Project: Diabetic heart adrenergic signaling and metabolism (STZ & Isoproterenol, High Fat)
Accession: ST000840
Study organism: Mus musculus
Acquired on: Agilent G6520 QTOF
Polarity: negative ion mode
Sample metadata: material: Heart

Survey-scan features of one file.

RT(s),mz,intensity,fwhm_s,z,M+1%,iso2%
1297,350.843,7.3e2,26,-,-,-
1297,367.870,7.3e2,16,-,-,-
1298,364.217,8.3e2,25,-,-,-
1298,254.946,7.2e2,16,-,-,-
1299,116.920,9.7e2,13,-,-,-
1299,504.270,8.9e2,25,-,-,-
1301,250.964,8.6e2,7,-,-,-
1302,432.244,9.9e2,53,-,-,-
1302,959.935,9.5e2,51,-,-,-
1302,196.980,7.7e2,47,-,-,-
1302,197.891,7.6e2,36,-,-,-
1302,518.829,7.6e2,9,-,-,-
1303,235.909,1.1e3,77,-,-,-
1303,276.917,1.0e3,28,-,-,-
1303,448.247,8.1e2,32,-,-,-
1303,347.191,7.0e2,49,-,-,-
1305,249.024,8.8e2,32,-,-,-
1305,350.837,7.1e2,8,-,-,-
1306,212.917,7.6e2,11,-,-,-
1307,346.861,8.6e2,33,-,-,-
1307,195.893,7.9e2,26,-,-,-
1309,476.310,1.1e3,17,-,-,-
1311,473.254,1.1e3,48,-,-,-
1311,475.274,9.9e2,24,-,-,-
1311,581.339,9.9e2,65,1,45,-
1311,235.911,9.4e2,6,-,-,-
1311,635.327,8.6e2,72,-,-,-
1311,491.242,8.3e2,16,-,-,-
1313,254.944,9.0e2,25,-,-,-
1313,404.214,7.5e2,26,-,-,-
1314,192.056,8.9e2,11,-,-,-
1315,137.927,9.1e2,110,-,-,-
1315,276.912,8.9e2,10,-,-,-
1315,504.268,8.3e2,25,-,-,-
1316,450.286,9.5e2,66,-,-,-
1317,380.885,1.0e3,52,-,-,-
1317,530.296,8.7e2,10,-,-,-
1317,216.903,7.6e2,17,-,-,-
1318,505.250,8.3e2,12,-,-,-
1319,278.137,1.0e3,39,-,-,-
